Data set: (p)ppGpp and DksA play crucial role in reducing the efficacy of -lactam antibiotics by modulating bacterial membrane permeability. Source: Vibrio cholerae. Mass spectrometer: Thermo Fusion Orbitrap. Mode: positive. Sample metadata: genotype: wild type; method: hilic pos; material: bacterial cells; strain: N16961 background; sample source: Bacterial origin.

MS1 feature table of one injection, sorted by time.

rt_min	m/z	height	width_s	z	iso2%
5.14	434.313	2.1e4	18	-	-
5.14	141.102	2.1e4	9	-	-
5.14	840.640	1.5e4	14	-	-
5.14	815.717	1.3e4	18	-	-
5.14	838.643	1.1e4	14	-	-
5.14	474.574	1.1e4	21	-	-
5.14	298.726	1.1e4	14	-	-
5.14	446.591	1.1e4	12	-	-
5.14	189.890	1.0e4	25	-	-
5.14	448.588	1.0e4	12	-	-
5.14	824.666	9.2e3	21	-	-
5.14	866.526	9.1e3	12	-	-
5.14	450.611	9.1e3	30	-	-
5.14	125.071	8.8e3	89	-	-
5.14	885.457	8.7e3	11	-	-
5.14	141.066	8.6e3	14	-	-
5.14	600.473	8.3e3	20	-	-
5.14	374.656	8.3e3	16	-	-
5.14	306.740	7.9e3	25	-	-
5.14	296.729	7.1e3	16	-	-
5.14	230.810	6.9e3	16	-	-
5.14	908.384	6.7e3	14	-	-
5.14	430.617	6.4e3	14	-	-
5.17	260.761	9.3e4	128	-	-
5.17	334.693	6.2e4	23	-	-
5.17	318.720	4.2e4	28	-	-
5.17	260.161	3.0e4	9	-	-
5.17	454.605	1.9e4	25	-	-
5.17	798.782	1.8e4	7	-	-
5.17	796.784	1.8e4	14	-	-
5.17	414.215	1.7e4	16	-	-
5.17	817.714	1.6e4	9	-	-
5.17	775.855	1.6e4	9	-	-
5.17	304.743	1.5e4	20	-	-
5.17	794.787	1.5e4	14	-	-
5.17	777.852	1.4e4	12	-	-
5.17	861.570	1.4e4	11	-	-
5.17	859.573	1.3e4	14	-	-
5.17	222.796	1.3e4	16	-	-
5.17	175.002	1.2e4	23	-	-
5.17	842.638	1.1e4	14	-	-
5.17	836.646	1.1e4	12	-	-
5.17	841.601	1.1e4	12	-	-
5.17	843.599	9.9e3	16	-	-
5.17	845.596	8.2e3	11	-	-
5.17	857.575	7.6e3	16	-	-
5.17	862.531	7.6e3	9	-	-
5.17	506.547	7.1e3	11	-	-
5.17	300.723	6.9e3	11	-	-
5.17	432.614	6.5e3	12	-	-
5.17	315.253	6.3e3	18	-	-
5.20	176.139	7.2e4	12	-	-
5.20	481.400	6.5e4	7	1	-
5.20	113.107	6.3e4	285	-	-
5.20	172.170	1.5e4	7	-	-
5.20	299.903	1.4e4	7	-	-
5.20	283.929	1.3e4	9	-	-
5.20	602.470	1.1e4	32	-	-
5.20	530.535	1.1e4	16	-	-
5.20	158.040	9.4e3	7	-	-
5.20	99.081	9.1e3	255	-	-
5.20	622.439	9.1e3	30	-	-
5.20	191.887	8.3e3	12	-	-
5.20	416.616	7.1e3	18	-	-
5.20	273.167	6.7e3	21	-	-
5.20	178.873	6.6e3	11	-	-
5.20	268.831	6.4e3	20	-	-
5.23	102.037	8.9e4	12	-	-
5.23	186.160	8.5e4	7	-	-
5.23	233.150	2.1e4	9	-	-
5.23	225.970	1.6e4	11	-	-
5.23	156.984	1.2e4	76	-	-
5.23	158.081	9.3e3	9	-	-
5.23	179.064	7.9e3	32	-	-
5.26	104.053	3.2e4	14	-	-
5.26	394.785	3.2e4	16	-	-
5.26	313.114	2.5e4	12	-	-
5.26	120.048	1.4e4	12	-	-
5.26	556.627	7.6e3	12	-	-
5.26	118.032	7.1e3	7	-	-
5.29	334.829	9.8e4	14	-	-
5.29	336.827	5.1e4	14	-	-
5.29	392.788	3.8e4	14	-	-
5.29	410.759	3.6e4	16	-	-
5.29	320.853	3.1e4	14	-	-
5.29	282.897	1.8e4	12	-	-
5.29	396.902	1.7e4	7	-	-
5.29	152.107	1.6e4	9	-	-
5.29	230.096	1.3e4	9	-	-
5.29	155.118	9.3e3	55	-	-
5.29	209.176	8.7e3	48	-	-
5.29	166.054	7.5e3	14	-	-
5.32	506.947	6.0e4	7	-	-
5.32	300.278	4.8e4	7	-	-
5.32	306.996	4.5e4	7	-	-
5.32	490.973	3.6e4	7	-	-
5.32	556.762	2.9e4	11	-	-
5.32	162.112	2.8e4	9	-	-
5.32	269.040	2.6e4	7	-	-
5.32	206.102	2.1e4	12	-	-
